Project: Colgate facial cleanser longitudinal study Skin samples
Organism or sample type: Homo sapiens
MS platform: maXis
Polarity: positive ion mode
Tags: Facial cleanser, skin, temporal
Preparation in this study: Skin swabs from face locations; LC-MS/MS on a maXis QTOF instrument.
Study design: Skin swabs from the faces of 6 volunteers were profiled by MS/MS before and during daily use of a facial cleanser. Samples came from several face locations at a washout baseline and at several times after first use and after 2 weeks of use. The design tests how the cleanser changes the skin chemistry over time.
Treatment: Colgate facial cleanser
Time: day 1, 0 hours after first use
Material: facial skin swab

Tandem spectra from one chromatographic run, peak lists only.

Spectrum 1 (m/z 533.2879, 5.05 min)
peak | MZ | RA
1 | 239.1957 | 10000
2 | 439.2602 | 3838
3 | 127.0759 | 3348
4 | 515.2408 | 3225
5 | 333.1360 | 3062
6 | 89.0531 | 3021
7 | 497.3221 | 3021
8 | 206.9966 | 2939
9 | 365.1944 | 2695
10 | 531.3511 | 2695
11 | 91.0502 | 2654
12 | 149.1025 | 2654
13 | 255.1899 | 2654
14 | 515.3410 | 2613

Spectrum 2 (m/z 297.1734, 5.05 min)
peak | MZ | RA
1 | 280.2601 | 10000
2 | 85.1048 | 6572
3 | 281.2569 | 3210
4 | 268.2549 | 2712
5 | 99.1121 | 2061
6 | 113.1228 | 1931
7 | 162.0202 | 1909
8 | 257.2551 | 1909
9 | 277.2237 | 1779
10 | 278.2071 | 1757
11 | 95.0835 | 1627
12 | 259.1852 | 1627
13 | 278.2241 | 1627
14 | 147.1181 | 1454

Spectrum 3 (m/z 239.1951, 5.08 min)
peak | MZ | RA
1 | 239.1977 | 10000
2 | 147.0777 | 1835
3 | 222.1563 | 1804
4 | 163.1493 | 1686
5 | 169.0983 | 1538
6 | 95.0841 | 1479
7 | 223.2069 | 1272
8 | 181.1264 | 1154
9 | 106.0346 | 533

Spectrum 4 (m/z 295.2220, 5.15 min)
peak | MZ | RA
1 | 277.2168 | 10000
2 | 95.0838 | 2725
3 | 278.2515 | 2512
4 | 221.1147 | 2487
5 | 279.2243 | 2249
6 | 107.0827 | 2142
7 | 237.1544 | 2142
8 | 194.1624 | 2010
9 | 195.1070 | 1825
10 | 278.1839 | 1825
11 | 171.1150 | 1799
12 | 183.1506 | 1799
13 | 279.2557 | 1799
14 | 167.1117 | 1772

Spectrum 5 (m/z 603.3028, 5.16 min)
peak | MZ | RA
1 | 225.0047 | 10000
2 | 143.0279 | 9282
3 | 357.0782 | 6655
4 | 423.3332 | 6436
5 | 229.2164 | 5845
6 | 313.0512 | 5093
7 | 177.1135 | 4719
8 | 85.0650 | 3625
9 | 463.1419 | 3562
10 | 603.2955 | 3406
11 | 145.0471 | 3345
12 | 159.1156 | 3281
13 | 601.3254 | 3032
14 | 233.1470 | 2905

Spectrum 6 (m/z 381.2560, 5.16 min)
peak | MZ | RA
1 | 381.2599 | 10000
2 | 379.2344 | 1831
3 | 157.0973 | 1271
4 | 149.0942 | 1211
5 | 151.1129 | 1078
6 | 186.1384 | 1049
7 | 193.1584 | 1034
8 | 327.2586 | 1034
9 | 207.1686 | 901
10 | 337.1729 | 872
11 | 379.1935 | 857
12 | 316.2144 | 842
13 | 205.1061 | 827
14 | 336.2313 | 812

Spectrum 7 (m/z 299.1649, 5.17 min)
peak | MZ | RA
1 | 279.2448 | 10000
2 | 257.2498 | 8101
3 | 297.2380 | 8101
4 | 197.1366 | 7071
5 | 219.0961 | 6896
6 | 263.2307 | 6293
7 | 275.2607 | 6293
8 | 89.0578 | 6034
9 | 171.1023 | 5946
10 | 282.1010 | 5515
11 | 258.2615 | 4912
12 | 109.0978 | 4138
13 | 85.0972 | 4051
14 | 177.1558 | 3707

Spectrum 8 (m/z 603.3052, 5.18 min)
peak | MZ | RA
1 | 225.0026 | 10000
2 | 423.3262 | 6953
3 | 133.0826 | 6616
4 | 177.1089 | 6021
5 | 229.2091 | 4980
6 | 463.1393 | 4646
7 | 603.3095 | 4573
8 | 273.2398 | 4497
9 | 357.0906 | 4460
10 | 313.0547 | 3718
11 | 141.1618 | 3345
12 | 379.1830 | 3308
13 | 109.0617 | 3235
14 | 85.1006 | 3159

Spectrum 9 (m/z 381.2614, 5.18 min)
peak | MZ | RA
1 | 381.2563 | 10000
2 | 363.1933 | 2566
3 | 286.1725 | 2537
4 | 213.1615 | 2450
5 | 283.2148 | 2363
6 | 161.0953 | 2219
7 | 344.2612 | 2018
8 | 161.1237 | 1959
9 | 284.1725 | 1931
10 | 353.2269 | 1931
11 | 363.2251 | 1902
12 | 271.1732 | 1844
13 | 291.1850 | 1844
14 | 317.2167 | 1844

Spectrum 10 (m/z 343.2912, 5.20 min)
peak | MZ | RA
1 | 240.2296 | 10000
2 | 107.0658 | 1865
3 | 343.2932 | 1663
4 | 163.0702 | 1333
5 | 241.2325 | 1292
6 | 139.1130 | 995
7 | 323.2268 | 937
8 | 215.1498 | 911
9 | 109.0669 | 810
10 | 325.2243 | 776
11 | 203.1298 | 759
12 | 125.0807 | 709
13 | 277.1060 | 684
14 | 164.0724 | 650

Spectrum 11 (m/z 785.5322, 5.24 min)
peak | MZ | RA
1 | 268.2610 | 10000
2 | 371.3231 | 8584
3 | 269.2643 | 2040
4 | 372.3290 | 1864

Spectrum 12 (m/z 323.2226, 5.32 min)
peak | MZ | RA
1 | 85.1010 | 10000
2 | 125.1319 | 8710
3 | 176.0801 | 8646
4 | 97.1007 | 8260
5 | 177.0908 | 7741
6 | 193.0867 | 6644
7 | 179.0817 | 6129
8 | 83.0835 | 5872
9 | 215.1080 | 5808
10 | 99.1209 | 5680
11 | 113.1368 | 5354
12 | 235.1486 | 5354
13 | 95.0838 | 5289
14 | 162.0654 | 5225

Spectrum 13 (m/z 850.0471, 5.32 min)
peak | MZ | RA
1 | 808.0068 | 10000
2 | 850.0598 | 3511
3 | 809.0079 | 1414
4 | 675.9720 | 1077
5 | 563.9668 | 632
6 | 299.1733 | 583
7 | 583.9849 | 522
8 | 677.9960 | 437
9 | 183.1207 | 429

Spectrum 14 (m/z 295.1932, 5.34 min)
peak | MZ | RA
1 | 277.2149 | 10000
2 | 295.1898 | 7056
3 | 235.1432 | 3586
4 | 99.0830 | 3403
5 | 189.1118 | 3379
6 | 279.2209 | 3127
7 | 95.0826 | 2988
8 | 293.2156 | 2137
9 | 211.1201 | 2092
10 | 139.1135 | 1862
11 | 153.1623 | 1770
12 | 249.2222 | 1494
13 | 239.1280 | 1426
14 | 163.1408 | 1403

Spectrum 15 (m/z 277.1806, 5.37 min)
peak | MZ | RA
1 | 109.0996 | 10000
2 | 221.1251 | 8038
3 | 225.1162 | 6793
4 | 151.1451 | 6714
5 | 95.0810 | 5093
6 | 235.1252 | 3734
7 | 239.1242 | 3585
8 | 123.1181 | 3244
9 | 97.0974 | 2717
10 | 191.0820 | 2679
11 | 83.0832 | 2603
12 | 85.0692 | 2565
13 | 122.0860 | 2565
14 | 257.1475 | 2452

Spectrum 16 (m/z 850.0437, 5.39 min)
peak | MZ | RA
1 | 808.0065 | 10000
2 | 850.0433 | 3206
3 | 809.0032 | 2318
4 | 675.9797 | 1161
5 | 227.9364 | 696
6 | 451.9519 | 638
7 | 319.9240 | 624
8 | 299.9275 | 513
9 | 343.2650 | 465
10 | 291.9393 | 408
11 | 321.1521 | 403

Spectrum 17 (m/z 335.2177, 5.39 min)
peak | MZ | RA
1 | 335.2152 | 10000
2 | 149.1019 | 1542
3 | 150.0618 | 1542
4 | 125.0933 | 1522
5 | 97.0671 | 1483
6 | 333.2692 | 1368
7 | 299.1927 | 1310
8 | 318.2394 | 1252
9 | 190.1632 | 1214
10 | 221.1545 | 1156
11 | 159.1171 | 1118
12 | 294.2382 | 1002
13 | 123.0658 | 963
14 | 241.1930 | 963

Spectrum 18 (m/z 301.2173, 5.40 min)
peak | MZ | RA
1 | 301.2204 | 10000
2 | 243.1755 | 2778
3 | 258.1423 | 2280
4 | 121.1046 | 1989
5 | 284.2023 | 1930
6 | 117.0497 | 1754
7 | 261.1094 | 1696
8 | 267.2393 | 1666
9 | 127.0732 | 1637
10 | 263.1971 | 1608
11 | 285.2501 | 1521
12 | 178.1682 | 1375
13 | 274.2255 | 1375
14 | 242.1484 | 1316

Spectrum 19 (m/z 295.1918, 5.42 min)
peak | MZ | RA
1 | 277.2119 | 10000
2 | 277.1748 | 3135
3 | 250.0719 | 2849
4 | 265.2526 | 2478
5 | 236.2018 | 2393
6 | 186.0849 | 2194
7 | 221.0353 | 2166
8 | 279.1858 | 2136
9 | 275.1976 | 1965
10 | 133.1047 | 1794
11 | 165.1642 | 1738
12 | 111.1118 | 1709
13 | 293.2062 | 1681
14 | 127.1100 | 1510

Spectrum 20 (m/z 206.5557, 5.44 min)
peak | MZ | RA
1 | 105.0301 | 10000
2 | 197.0134 | 4956
3 | 160.9978 | 3083
4 | 106.0349 | 2103
5 | 95.0440 | 1931
6 | 121.0568 | 1643
7 | 177.9611 | 1584
8 | 197.0831 | 1383
9 | 163.9245 | 634
10 | 178.9935 | 432

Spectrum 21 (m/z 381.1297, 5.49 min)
peak | MZ | RA
1 | 381.1255 | 10000
2 | 125.0995 | 1320
3 | 361.2581 | 982
4 | 362.2727 | 917
5 | 200.0105 | 908
6 | 130.0919 | 851
7 | 363.2533 | 757
8 | 97.0641 | 720
9 | 229.1609 | 720
10 | 333.1322 | 683
11 | 119.0802 | 627
12 | 175.1519 | 617
13 | 153.0898 | 608
14 | 280.2251 | 599

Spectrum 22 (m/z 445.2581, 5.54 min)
peak | MZ | RA
1 | 305.2675 | 10000
2 | 306.2759 | 1506
3 | 151.0964 | 1421
4 | 195.1211 | 1281
5 | 349.2858 | 668
6 | 425.2086 | 474
7 | 409.3095 | 468
8 | 92.0534 | 455
9 | 187.0922 | 431
10 | 141.0945 | 419
11 | 437.1977 | 419
12 | 287.1681 | 407
13 | 124.9889 | 401

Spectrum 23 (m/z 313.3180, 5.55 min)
peak | MZ | RA
1 | 313.3172 | 10000
2 | 268.2610 | 9966
3 | 269.2645 | 2549
4 | 149.0618 | 1332
5 | 295.2251 | 1196
6 | 293.2069 | 618
7 | 166.0457 | 483
8 | 175.1426 | 473
9 | 279.2283 | 453
10 | 135.1125 | 443
11 | 205.1502 | 412

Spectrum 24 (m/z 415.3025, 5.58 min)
peak | MZ | RA
1 | 415.2974 | 10000
2 | 203.1259 | 1091
3 | 117.0468 | 990
4 | 97.0643 | 866
5 | 312.2926 | 799
6 | 217.1154 | 765
7 | 91.0569 | 742
8 | 325.1373 | 675
9 | 353.1968 | 663
10 | 217.1538 | 641
11 | 113.9613 | 630
12 | 246.1439 | 630
13 | 350.2783 | 619
14 | 153.0528 | 607

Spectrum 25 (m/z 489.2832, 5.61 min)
peak | MZ | RA
1 | 349.2950 | 10000
2 | 350.2930 | 2277
3 | 195.1189 | 2073
4 | 410.3404 | 1262
5 | 393.3159 | 1088
6 | 133.0835 | 855
7 | 411.3494 | 574
8 | 394.3233 | 452
9 | 469.3221 | 440
10 | 89.0607 | 432

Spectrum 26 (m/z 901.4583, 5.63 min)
peak | MZ | RA
1 | 371.2749 | 10000
2 | 372.2719 | 2837
3 | 415.2988 | 2476
4 | 473.2269 | 2312
5 | 821.5062 | 1713
6 | 517.2222 | 1338
7 | 225.1535 | 1138
8 | 823.4975 | 950
9 | 373.2531 | 938
10 | 462.3043 | 925
11 | 451.2581 | 900
12 | 811.5375 | 900
13 | 555.2819 | 875
14 | 240.2295 | 837

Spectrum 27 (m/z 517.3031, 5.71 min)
peak | MZ | RA
1 | 437.3515 | 10000
2 | 438.3532 | 3176
3 | 517.3087 | 1381
4 | 133.0853 | 1356
5 | 283.1742 | 1345
6 | 177.1118 | 1113
7 | 89.0614 | 563
8 | 243.2298 | 518

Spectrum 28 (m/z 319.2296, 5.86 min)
peak | MZ | RA
1 | 319.2325 | 10000
2 | 287.1989 | 9365
3 | 106.0471 | 3748
4 | 288.2037 | 3484
5 | 123.1149 | 3325
6 | 109.1040 | 2585
7 | 201.1774 | 1926
8 | 111.1200 | 1688
9 | 255.1821 | 1451
10 | 257.1979 | 1451
11 | 241.2055 | 1214
12 | 131.0868 | 1135
13 | 289.2236 | 1135
14 | 242.9242 | 1055

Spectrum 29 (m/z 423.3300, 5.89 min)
peak | MZ | RA
1 | 423.3263 | 10000
2 | 421.3374 | 7095
3 | 283.1701 | 6772
4 | 421.2931 | 4355
5 | 93.0715 | 3953
6 | 361.1848 | 3267
7 | 209.1160 | 3225
8 | 360.2234 | 3145
9 | 207.1679 | 3064
10 | 235.2027 | 2944
11 | 363.3159 | 2822
12 | 177.1072 | 2742
13 | 185.1927 | 2742
14 | 127.0672 | 2703

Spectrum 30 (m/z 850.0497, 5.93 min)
peak | MZ | RA
1 | 808.0024 | 10000
2 | 850.0402 | 2262
3 | 809.0083 | 2045
4 | 675.9773 | 958
5 | 299.9258 | 817
6 | 563.9728 | 595
7 | 254.9673 | 529
8 | 319.9361 | 529
9 | 531.2703 | 529
10 | 676.0268 | 519
11 | 246.9231 | 510
12 | 303.2323 | 510
13 | 279.9801 | 430
14 | 810.0204 | 430

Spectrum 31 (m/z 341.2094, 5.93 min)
peak | MZ | RA
1 | 163.0773 | 10000
2 | 240.2235 | 4291
3 | 193.1151 | 3892
4 | 154.0892 | 3540
5 | 138.1342 | 3097
6 | 251.0730 | 3097
7 | 213.1244 | 3009
8 | 321.2258 | 3009
9 | 278.2299 | 2919
10 | 287.1564 | 2788
11 | 293.2296 | 2698
12 | 132.9741 | 2655
13 | 105.0265 | 2610
14 | 111.1157 | 2567

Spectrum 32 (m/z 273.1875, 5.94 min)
peak | MZ | RA
1 | 273.1892 | 10000
2 | 271.2252 | 1685
3 | 123.1146 | 1210
4 | 245.1885 | 1210
5 | 97.0603 | 1158
6 | 235.2010 | 1105
7 | 95.0818 | 1035
8 | 217.1994 | 1017
9 | 207.2048 | 947
10 | 225.2237 | 877
11 | 227.1279 | 877
12 | 213.1254 | 859
13 | 255.2298 | 842
14 | 254.2175 | 702

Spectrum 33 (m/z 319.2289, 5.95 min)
peak | MZ | RA
1 | 273.1872 | 10000
2 | 319.2296 | 7378
3 | 274.1915 | 1194
4 | 97.1024 | 629
5 | 301.2241 | 541
6 | 245.1980 | 491
7 | 287.2014 | 420

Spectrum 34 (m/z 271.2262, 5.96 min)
peak | MZ | RA
1 | 271.2290 | 10000
2 | 235.2114 | 2249
3 | 93.0714 | 1626
4 | 116.1062 | 1384
5 | 151.1532 | 1384
6 | 217.2031 | 1332
7 | 253.1938 | 1298
8 | 96.0869 | 1246
9 | 218.1983 | 1194
10 | 173.0840 | 1142
11 | 140.1080 | 1021
12 | 187.1707 | 1003
13 | 234.2333 | 692
14 | 256.1425 | 657

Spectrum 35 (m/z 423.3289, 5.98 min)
peak | MZ | RA
1 | 423.3257 | 10000
2 | 133.0834 | 4314
3 | 283.1745 | 4121
4 | 229.2133 | 3523
5 | 89.0586 | 2295
6 | 273.2309 | 1757
7 | 177.1133 | 1462
8 | 379.1790 | 1340
9 | 239.1428 | 1168
10 | 221.1370 | 1117
11 | 335.2797 | 1066
12 | 284.1709 | 934
13 | 153.0802 | 914
14 | 220.1840 | 894

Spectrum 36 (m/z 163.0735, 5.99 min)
peak | MZ | RA
1 | 163.0753 | 10000
2 | 105.0309 | 1743
3 | 113.9627 | 348
4 | 117.9781 | 268
5 | 106.0329 | 249

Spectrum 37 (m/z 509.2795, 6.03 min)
peak | MZ | RA
1 | 429.3170 | 10000
2 | 430.3297 | 2515
3 | 507.3146 | 2025
4 | 177.1221 | 1791
5 | 489.3629 | 1592
6 | 455.3573 | 1555
7 | 211.1716 | 1447
8 | 161.0993 | 1393
9 | 243.1293 | 1393
10 | 233.1600 | 1356
11 | 445.2942 | 1356
12 | 221.1312 | 1302
13 | 208.1422 | 1284
14 | 169.0800 | 1230

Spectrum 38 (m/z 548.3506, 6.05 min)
peak | MZ | RA
1 | 468.3936 | 10000
2 | 451.3727 | 6543
3 | 469.3971 | 4185
4 | 177.1118 | 3999
5 | 133.0842 | 3340
6 | 149.0647 | 3242
7 | 283.1725 | 2981
8 | 193.0918 | 2903
9 | 452.3708 | 2573
10 | 89.0620 | 2097
11 | 545.3557 | 1097
12 | 301.2783 | 903
13 | 284.1751 | 884
14 | 221.1458 | 835

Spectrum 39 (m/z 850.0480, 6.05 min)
peak | MZ | RA
1 | 808.0126 | 10000
2 | 850.0577 | 2954
3 | 675.9871 | 1488
4 | 809.0360 | 1332
5 | 543.9700 | 898
6 | 460.9928 | 807
7 | 808.9946 | 740
8 | 656.0018 | 726
9 | 846.5403 | 696
10 | 245.9478 | 666
11 | 165.0935 | 628
12 | 513.2097 | 628
13 | 184.1015 | 583
14 | 256.9741 | 583

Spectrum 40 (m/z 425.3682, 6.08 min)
peak | MZ | RA
1 | 322.3105 | 10000
2 | 425.3678 | 4734
3 | 361.1776 | 3618
4 | 323.3115 | 2744
5 | 379.1823 | 2144
6 | 297.2468 | 1921
7 | 181.1127 | 1904
8 | 187.1133 | 1406
9 | 97.0638 | 1389
10 | 407.3615 | 1372
11 | 324.3160 | 1287
12 | 315.2332 | 1166
13 | 113.0979 | 1149
14 | 133.0890 | 1149

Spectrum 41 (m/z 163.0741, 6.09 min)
peak | MZ | RA
1 | 163.0766 | 10000
2 | 105.0326 | 6094
3 | 106.0342 | 367

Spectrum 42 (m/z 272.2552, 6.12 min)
peak | MZ | RA
1 | 240.2303 | 10000
2 | 272.2549 | 8213
3 | 241.2341 | 1501
4 | 90.0877 | 951
5 | 255.2287 | 414

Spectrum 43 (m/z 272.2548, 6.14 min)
peak | MZ | RA
1 | 240.2292 | 10000
2 | 272.2559 | 7925
3 | 241.2315 | 1920
4 | 90.0895 | 777

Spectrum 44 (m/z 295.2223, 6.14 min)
peak | MZ | RA
1 | 277.2157 | 10000
2 | 278.2277 | 1598
3 | 259.1984 | 829
4 | 161.1334 | 806
5 | 165.1293 | 795
6 | 151.1048 | 699
7 | 95.0879 | 629
8 | 105.0655 | 596
9 | 185.1281 | 488
10 | 163.1131 | 462
11 | 207.1349 | 455
12 | 171.1187 | 448
13 | 209.1143 | 444
14 | 93.0720 | 425

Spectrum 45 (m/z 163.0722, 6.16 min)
peak | MZ | RA
1 | 163.0751 | 10000
2 | 105.0336 | 2756
3 | 106.0367 | 206

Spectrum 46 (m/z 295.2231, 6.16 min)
peak | MZ | RA
1 | 277.2174 | 10000
2 | 278.2248 | 1361
3 | 109.1019 | 554
4 | 151.1155 | 530
5 | 249.2260 | 444
6 | 147.1204 | 435

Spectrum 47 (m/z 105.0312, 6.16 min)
peak | MZ | RA
1 | 105.0285 | 10000
2 | 95.0429 | 1350
3 | 77.0207 | 293

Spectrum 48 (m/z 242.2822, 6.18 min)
peak | MZ | RA
1 | 201.1840 | 10000
2 | 183.1658 | 3834
3 | 105.0339 | 3305
4 | 86.0720 | 2095
5 | 135.1245 | 1770
6 | 137.1348 | 1564
7 | 201.1564 | 1505
8 | 85.1018 | 1475
9 | 223.2281 | 1298
10 | 219.2014 | 1239
11 | 191.0006 | 1180
12 | 207.1383 | 1121
13 | 202.1880 | 1032
14 | 227.0847 | 944

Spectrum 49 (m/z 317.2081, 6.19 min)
peak | MZ | RA
1 | 317.2061 | 10000
2 | 149.0582 | 2338
3 | 149.0899 | 1111
4 | 315.1790 | 1053
5 | 291.0960 | 996
6 | 315.2519 | 996
7 | 273.1928 | 881
8 | 226.1662 | 824
9 | 250.2043 | 747

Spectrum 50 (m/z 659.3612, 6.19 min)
peak | MZ | RA
1 | 365.1359 | 10000
2 | 366.1411 | 1477
3 | 657.4116 | 1224
4 | 435.3128 | 1165
5 | 415.2453 | 1089
6 | 163.0710 | 1038
7 | 173.0803 | 962
8 | 317.2836 | 945
9 | 133.0897 | 861
10 | 353.1727 | 827
11 | 599.3980 | 768
12 | 97.1046 | 759
13 | 85.1028 | 734
14 | 227.1622 | 667

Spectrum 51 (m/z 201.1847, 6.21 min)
peak | MZ | RA
1 | 154.9963 | 10000
2 | 145.1145 | 9790
3 | 185.0709 | 9072
4 | 183.1144 | 7112
5 | 185.1264 | 6801
6 | 160.9641 | 6286
7 | 83.0826 | 6080
8 | 167.1344 | 5464
9 | 101.0549 | 5257
10 | 89.0529 | 4946
11 | 141.0850 | 4946
12 | 117.0802 | 4330

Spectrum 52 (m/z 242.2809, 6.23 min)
peak | MZ | RA
1 | 242.2833 | 10000
2 | 201.1837 | 1871
3 | 219.1978 | 444
4 | 97.0966 | 338
5 | 165.1655 | 259
6 | 183.1776 | 242
7 | 95.0909 | 213
8 | 135.1198 | 196
9 | 89.0608 | 168
10 | 125.0986 | 168
11 | 165.0710 | 162
12 | 123.1207 | 159
13 | 177.1755 | 159
14 | 165.1466 | 156

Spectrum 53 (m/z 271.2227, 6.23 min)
peak | MZ | RA
1 | 235.2029 | 10000
2 | 253.2180 | 5825
3 | 207.2129 | 3623
4 | 217.1966 | 2651
5 | 271.2237 | 2310
6 | 109.1040 | 2179
7 | 185.1563 | 1942
8 | 95.0871 | 1837
9 | 163.1306 | 1837
10 | 212.2116 | 1732
11 | 211.2234 | 1627
12 | 255.0909 | 1627
13 | 97.0954 | 1522
14 | 252.2471 | 1522

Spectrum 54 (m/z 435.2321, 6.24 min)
peak | MZ | RA
1 | 355.2861 | 10000
2 | 356.2773 | 1520
3 | 227.2075 | 1109
4 | 351.2115 | 934
5 | 375.1885 | 883
6 | 175.1521 | 790
7 | 359.2311 | 780
8 | 333.2649 | 770
9 | 200.1340 | 739
10 | 399.3044 | 718
11 | 135.1234 | 709
12 | 265.2023 | 688
13 | 287.1338 | 667
14 | 177.0714 | 616

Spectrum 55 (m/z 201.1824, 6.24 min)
peak | MZ | RA
1 | 201.1814 | 10000
2 | 95.0840 | 1517
3 | 155.1082 | 1279
4 | 181.1646 | 1243
5 | 109.1044 | 1152
6 | 131.1030 | 969
7 | 146.9774 | 951
8 | 199.1697 | 914
9 | 171.1298 | 768
10 | 112.0775 | 676
11 | 185.1361 | 658

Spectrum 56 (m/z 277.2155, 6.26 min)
peak | MZ | RA
1 | 175.1405 | 10000
2 | 249.2186 | 9245
3 | 259.1675 | 8988
4 | 109.0968 | 8100
5 | 241.1994 | 8100
6 | 261.2424 | 7216
7 | 165.0948 | 5822
8 | 144.0863 | 5444
9 | 258.2261 | 5444
10 | 217.1860 | 5315
11 | 151.1087 | 3670
12 | 164.1470 | 2784
13 | 261.1693 | 2278
14 | 217.2215 | 1392

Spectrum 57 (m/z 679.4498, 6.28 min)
peak | MZ | RA
1 | 679.4578 | 10000
2 | 247.2016 | 689
3 | 223.1486 | 548
4 | 383.1788 | 535
5 | 361.2028 | 430
6 | 353.1810 | 378
7 | 677.4296 | 378
8 | 663.4449 | 373
9 | 175.1182 | 364
10 | 291.2268 | 360
11 | 175.0952 | 356
12 | 178.1209 | 338
13 | 363.2563 | 329
14 | 147.0780 | 316

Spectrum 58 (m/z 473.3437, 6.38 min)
peak | MZ | RA
1 | 473.3417 | 10000
2 | 331.1884 | 1466
3 | 434.1660 | 651
4 | 411.1404 | 542
5 | 329.1848 | 407
6 | 429.1694 | 398
7 | 471.3641 | 335
8 | 383.1786 | 329
9 | 135.1093 | 316
10 | 453.1694 | 266
11 | 147.1143 | 263
12 | 163.0676 | 260
13 | 417.3260 | 232
14 | 349.2054 | 229

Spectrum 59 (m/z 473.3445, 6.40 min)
peak | MZ | RA
1 | 473.3404 | 10000
2 | 331.1955 | 1725
3 | 411.1554 | 893
4 | 471.3167 | 788
5 | 377.3516 | 765
6 | 127.0779 | 705
7 | 383.1885 | 682
8 | 314.1920 | 675
9 | 280.1964 | 668
10 | 128.0771 | 645
11 | 163.0024 | 645
12 | 452.1551 | 645
13 | 429.1796 | 615
14 | 149.0996 | 570

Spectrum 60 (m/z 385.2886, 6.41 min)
peak | MZ | RA
1 | 385.2873 | 10000
2 | 383.1831 | 3484
3 | 107.0691 | 1641
4 | 237.1696 | 732
5 | 225.1599 | 662
6 | 187.0273 | 609
7 | 123.0786 | 573
8 | 283.1783 | 573
9 | 383.2708 | 564
10 | 91.0507 | 520
11 | 300.8722 | 511
12 | 303.2837 | 494
13 | 341.1941 | 467
14 | 181.0616 | 450

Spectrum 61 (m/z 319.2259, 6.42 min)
peak | MZ | RA
1 | 319.2285 | 10000
2 | 317.1978 | 1304
3 | 299.1388 | 1200
4 | 95.0851 | 1171
5 | 228.8798 | 1141
6 | 100.1102 | 1111
7 | 267.0351 | 1067
8 | 128.0806 | 859
9 | 301.1909 | 859
10 | 107.0672 | 815
11 | 237.1876 | 741
12 | 152.0088 | 341
13 | 281.0470 | 207
14 | 152.9454 | 163

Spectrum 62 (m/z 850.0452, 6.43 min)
peak | MZ | RA
1 | 807.9764 | 10000
2 | 809.0016 | 4089
3 | 563.9695 | 3806
4 | 675.9810 | 2411
5 | 324.3274 | 2246
6 | 254.9672 | 2009
7 | 228.9141 | 1915
8 | 391.2298 | 1891
9 | 184.0588 | 1797
10 | 432.9416 | 1726
11 | 227.1250 | 1608
12 | 231.1292 | 1608
13 | 451.9457 | 1584
14 | 309.9869 | 1560

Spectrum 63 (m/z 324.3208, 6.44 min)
peak | MZ | RA
1 | 219.2203 | 10000
2 | 285.2895 | 9242
3 | 266.0303 | 8106
4 | 293.1727 | 7976
5 | 199.1749 | 7597
6 | 272.1624 | 7597
7 | 267.2785 | 6709
8 | 109.1070 | 6582
9 | 229.2152 | 6582
10 | 284.2346 | 6582
11 | 322.2006 | 6582
12 | 189.1738 | 6456
13 | 209.0789 | 5951
14 | 255.0906 | 5951

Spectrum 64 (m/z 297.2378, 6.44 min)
peak | MZ | RA
1 | 279.2407 | 10000
2 | 183.1444 | 5903
3 | 183.1106 | 3501
4 | 280.2311 | 3081
5 | 251.2384 | 2404
6 | 169.1535 | 1742
7 | 94.0794 | 1726
8 | 141.1313 | 1484
9 | 181.1707 | 1467
10 | 95.0831 | 1290
11 | 243.1955 | 1259
12 | 253.0941 | 1210
13 | 107.0886 | 1194
14 | 261.2134 | 1194

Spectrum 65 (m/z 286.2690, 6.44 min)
peak | MZ | RA
1 | 251.2254 | 10000
2 | 235.1798 | 9072
3 | 212.2193 | 8972
4 | 221.1508 | 8972
5 | 125.0883 | 8661
6 | 141.1078 | 8561
7 | 269.2758 | 7939
8 | 269.2559 | 7733
9 | 111.1210 | 7422
10 | 97.0982 | 7011
11 | 240.2239 | 6806
12 | 191.1108 | 6289
13 | 117.0821 | 6083
14 | 225.1916 | 5878

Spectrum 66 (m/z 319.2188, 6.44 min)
peak | MZ | RA
1 | 317.1960 | 10000
2 | 119.0849 | 9129
3 | 163.1102 | 7128
4 | 273.0959 | 5627
5 | 279.2052 | 5251
6 | 97.0610 | 4876
7 | 275.2676 | 4752
8 | 303.2494 | 3376

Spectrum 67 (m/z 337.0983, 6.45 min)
peak | MZ | RA
1 | 291.1931 | 10000
2 | 99.1180 | 6441
3 | 273.0417 | 6356
4 | 315.0841 | 6271
5 | 175.1122 | 5765
6 | 179.0877 | 5679
7 | 199.1049 | 5256
8 | 237.1862 | 5171
9 | 319.2814 | 5000
10 | 111.0407 | 4915
11 | 113.1071 | 4832
12 | 335.2285 | 4662
13 | 208.1676 | 4406
14 | 143.0006 | 4324

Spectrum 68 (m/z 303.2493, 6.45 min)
peak | MZ | RA
1 | 285.2429 | 10000
2 | 211.2039 | 6060
3 | 286.2427 | 3413
4 | 137.1297 | 1699
5 | 113.0653 | 1476
6 | 212.2064 | 1383
7 | 229.2044 | 1146
8 | 97.1022 | 1120
9 | 193.1985 | 1094
10 | 213.2162 | 1028
11 | 178.9908 | 1014
12 | 95.0839 | 896
13 | 111.1145 | 870
14 | 269.2410 | 830

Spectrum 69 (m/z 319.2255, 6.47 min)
peak | MZ | RA
1 | 145.1037 | 10000
2 | 151.0996 | 6490
3 | 171.1151 | 5425
4 | 253.1331 | 5319
5 | 259.0870 | 5212
6 | 273.1637 | 5212
7 | 157.1146 | 4681
8 | 303.0675 | 4575
9 | 317.1999 | 4575
10 | 97.0946 | 4041
11 | 316.7368 | 2553

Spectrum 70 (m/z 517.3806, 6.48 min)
peak | MZ | RA
1 | 515.3615 | 10000
2 | 133.0851 | 5436
3 | 421.3502 | 4647
4 | 261.2339 | 3735
5 | 515.4468 | 3608
6 | 244.1453 | 3526
7 | 515.2570 | 3319
8 | 263.0540 | 3277
9 | 399.2177 | 3195
10 | 81.0659 | 3029
11 | 135.1263 | 3029
12 | 141.1255 | 3029
13 | 99.1158 | 2820
14 | 214.1183 | 2820

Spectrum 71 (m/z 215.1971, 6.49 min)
peak | MZ | RA
1 | 83.0819 | 10000
2 | 125.9880 | 9743
3 | 97.1020 | 9623
4 | 128.0924 | 9623
5 | 99.1225 | 9366
6 | 128.1099 | 8990
7 | 143.1227 | 8733
8 | 75.0426 | 8484
9 | 137.1256 | 8228
10 | 117.0963 | 7847
11 | 151.9399 | 7847
12 | 97.0593 | 7342
13 | 182.1639 | 7342
14 | 188.1061 | 6836

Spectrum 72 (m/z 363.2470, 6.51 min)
peak | MZ | RA
1 | 363.2429 | 10000
2 | 361.2482 | 2000
3 | 195.1436 | 1910
4 | 361.2044 | 1625
5 | 181.1060 | 1536
6 | 347.2507 | 1428
7 | 149.1013 | 1250
8 | 177.1228 | 982
9 | 265.1576 | 964
10 | 305.2484 | 928
11 | 322.1573 | 928
12 | 200.1586 | 911
13 | 277.1668 | 875
14 | 317.2047 | 786

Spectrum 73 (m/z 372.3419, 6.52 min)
peak | MZ | RA
1 | 283.2539 | 10000
2 | 268.2632 | 8429
3 | 283.2067 | 3842
4 | 356.1388 | 3493
5 | 313.2199 | 2927
6 | 243.1827 | 2708
7 | 284.2612 | 2664
8 | 295.2022 | 2533
9 | 309.1009 | 2533
10 | 268.3013 | 2402
11 | 139.0810 | 2359
12 | 290.3175 | 2315
13 | 311.2173 | 2315
14 | 325.2285 | 2140

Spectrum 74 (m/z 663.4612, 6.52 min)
peak | MZ | RA
1 | 663.4592 | 10000
2 | 268.2594 | 551
3 | 661.4559 | 523
4 | 364.2516 | 487
5 | 337.1009 | 482
6 | 240.2309 | 446
7 | 661.4031 | 428
8 | 323.2532 | 423
9 | 313.1643 | 387
10 | 127.1090 | 378
11 | 175.1069 | 373
12 | 321.1251 | 369
13 | 281.1945 | 364
14 | 184.0683 | 359

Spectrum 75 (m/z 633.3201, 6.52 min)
peak | MZ | RA
1 | 633.3134 | 10000
2 | 513.3632 | 878
3 | 337.0942 | 866
4 | 513.4071 | 825
5 | 337.1562 | 630
6 | 631.4212 | 625
7 | 427.2422 | 583
8 | 341.1903 | 572
9 | 89.0450 | 536
10 | 513.3262 | 513
11 | 553.4144 | 489
12 | 293.1822 | 436
13 | 527.2956 | 418
14 | 123.1244 | 406

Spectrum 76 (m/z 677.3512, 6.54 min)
peak | MZ | RA
1 | 677.3469 | 10000
2 | 557.3947 | 1266
3 | 325.2293 | 630
4 | 597.4454 | 483
5 | 558.3835 | 414
6 | 675.4403 | 394
7 | 405.2278 | 391
8 | 326.2434 | 344
9 | 675.3702 | 309
10 | 598.3896 | 279
11 | 675.3981 | 267
12 | 427.2061 | 219
13 | 333.2419 | 202
14 | 489.3662 | 199

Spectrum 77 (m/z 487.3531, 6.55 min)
peak | MZ | RA
1 | 485.3380 | 10000
2 | 485.3042 | 7845
3 | 347.2968 | 7332
4 | 199.1311 | 5948
5 | 345.1833 | 5077
6 | 139.0836 | 4667
7 | 175.0997 | 4667
8 | 125.0835 | 4617
9 | 101.0513 | 4358
10 | 471.3204 | 4358
11 | 469.3315 | 4308
12 | 467.3130 | 4052
13 | 289.1491 | 3898
14 | 191.1560 | 3846

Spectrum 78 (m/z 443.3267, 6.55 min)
peak | MZ | RA
1 | 443.3208 | 10000
2 | 108.0745 | 1550
3 | 303.2526 | 1499
4 | 107.0593 | 1360
5 | 191.1347 | 1232
6 | 173.1223 | 1194
7 | 347.3028 | 1169
8 | 441.2583 | 1169
9 | 125.1355 | 1080
10 | 113.1297 | 1042
11 | 428.3424 | 1016
12 | 209.1870 | 966
13 | 303.2848 | 928
14 | 400.0968 | 928

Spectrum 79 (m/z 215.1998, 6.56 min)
peak | MZ | RA
1 | 215.1969 | 10000
2 | 97.0985 | 2305
3 | 197.1167 | 1053
4 | 89.0466 | 1010
5 | 195.1958 | 967
6 | 115.0752 | 953
7 | 95.0919 | 939
8 | 149.1251 | 896
9 | 153.1255 | 896
10 | 196.1908 | 896
11 | 179.1448 | 882
12 | 97.9498 | 853
13 | 109.1107 | 839
14 | 131.1032 | 782

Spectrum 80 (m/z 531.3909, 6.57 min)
peak | MZ | RA
1 | 529.3539 | 10000
2 | 327.2301 | 7981
3 | 159.1161 | 7522
4 | 273.1685 | 7522
5 | 263.1370 | 7064
6 | 177.1042 | 6695
7 | 226.1591 | 6510
8 | 321.1779 | 6421
9 | 215.1681 | 6331
10 | 377.2871 | 6331
11 | 184.1327 | 6051
12 | 409.2433 | 6051
13 | 173.0936 | 5962
14 | 239.1432 | 5872

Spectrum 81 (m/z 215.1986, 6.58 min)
peak | MZ | RA
1 | 109.1025 | 10000
2 | 97.0648 | 6569
3 | 152.1540 | 6569
4 | 95.0814 | 6380
5 | 111.1093 | 6187
6 | 111.0735 | 6093
7 | 174.9579 | 5616
8 | 103.0733 | 5427
9 | 86.1098 | 5333
10 | 197.1150 | 5238
11 | 145.1228 | 5140
12 | 121.1067 | 4856
13 | 157.0797 | 4856
14 | 196.0710 | 4569

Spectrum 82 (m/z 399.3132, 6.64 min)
peak | MZ | RA
1 | 399.3174 | 10000
2 | 309.2845 | 1179
3 | 296.3138 | 490
4 | 89.0549 | 277
5 | 310.2920 | 256
6 | 303.3186 | 242
7 | 397.2865 | 232
8 | 107.0674 | 189
9 | 382.0618 | 184
10 | 321.3350 | 179
11 | 243.0358 | 177
12 | 149.1340 | 172
13 | 339.3334 | 172
14 | 397.4850 | 163

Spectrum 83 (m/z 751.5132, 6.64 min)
peak | MZ | RA
1 | 369.2953 | 10000
2 | 325.2887 | 5748
3 | 325.2489 | 5510
4 | 326.2721 | 5087
5 | 349.2277 | 5087
6 | 427.2362 | 5087
7 | 749.5458 | 4789
8 | 209.1612 | 4610
9 | 128.0950 | 4070
10 | 367.3086 | 3951
11 | 315.2105 | 3891
12 | 369.2699 | 3831
13 | 275.1734 | 3712
14 | 326.3035 | 3652

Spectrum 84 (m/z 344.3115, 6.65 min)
peak | MZ | RA
1 | 106.0885 | 10000
2 | 88.0776 | 2165
3 | 283.2707 | 1312
4 | 107.0878 | 777
5 | 326.3246 | 685
6 | 163.0866 | 584

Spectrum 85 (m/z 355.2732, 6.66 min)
peak | MZ | RA
1 | 177.1741 | 10000
2 | 261.1554 | 7608
3 | 353.0505 | 7093
4 | 179.0882 | 6582
5 | 331.2955 | 6582
6 | 262.2426 | 5639
7 | 137.0485 | 5214
8 | 336.2638 | 5214
9 | 332.3066 | 5129
10 | 219.0522 | 5044
11 | 251.2112 | 4959
12 | 207.0312 | 4701
13 | 217.1142 | 4701
14 | 249.1537 | 4701

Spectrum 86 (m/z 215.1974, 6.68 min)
peak | MZ | RA
1 | 103.0740 | 10000
2 | 117.0870 | 8560
3 | 89.0620 | 7840
4 | 101.0557 | 6186
5 | 95.0822 | 4964
6 | 109.1025 | 4746
7 | 178.1708 | 4459
8 | 121.1017 | 4171
9 | 104.0741 | 4099
10 | 213.1627 | 4029
11 | 93.0659 | 3596
12 | 97.0971 | 3596
13 | 111.0745 | 3309
14 | 195.1818 | 3093

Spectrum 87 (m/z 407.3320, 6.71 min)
peak | MZ | RA
1 | 407.3336 | 10000
2 | 239.1361 | 5864
3 | 89.0546 | 3989
4 | 177.1132 | 3975
5 | 133.0841 | 3860
6 | 257.2491 | 2349
7 | 213.2146 | 1724
8 | 169.1799 | 1609
9 | 319.2893 | 1593
10 | 87.0432 | 1511
11 | 405.3103 | 1395
12 | 151.1047 | 1232
13 | 336.2744 | 1133
14 | 295.2698 | 1100

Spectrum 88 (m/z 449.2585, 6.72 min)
peak | MZ | RA
1 | 369.2935 | 10000
2 | 370.2992 | 1537

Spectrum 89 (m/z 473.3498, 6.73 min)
peak | MZ | RA
1 | 391.3375 | 10000
2 | 471.2331 | 8008
3 | 195.1197 | 5645
4 | 392.3479 | 3284
5 | 133.0838 | 2356
6 | 177.1043 | 841
7 | 471.3146 | 651
8 | 285.2650 | 621
9 | 393.3230 | 531

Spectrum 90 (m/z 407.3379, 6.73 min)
peak | MZ | RA
1 | 239.1432 | 10000
2 | 177.1726 | 7849
3 | 228.1452 | 7540
4 | 181.1264 | 6465
5 | 177.1168 | 6310
6 | 405.2921 | 6156
7 | 246.0562 | 6078
8 | 289.2202 | 5769
9 | 221.1272 | 5541
10 | 165.0562 | 5232
11 | 164.0768 | 5155
12 | 199.1165 | 5077
13 | 213.2199 | 4849
14 | 258.1900 | 4617

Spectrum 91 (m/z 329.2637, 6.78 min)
peak | MZ | RA
1 | 237.2159 | 10000
2 | 311.2572 | 4192
3 | 329.2661 | 3679
4 | 219.2069 | 2244
5 | 255.2213 | 2228
6 | 95.0830 | 2178
7 | 238.2173 | 1832
8 | 312.2599 | 1567
9 | 139.1091 | 1486
10 | 163.1413 | 1205
11 | 121.0957 | 1172
12 | 107.0880 | 1155
13 | 213.0676 | 1139
14 | 177.1631 | 1072
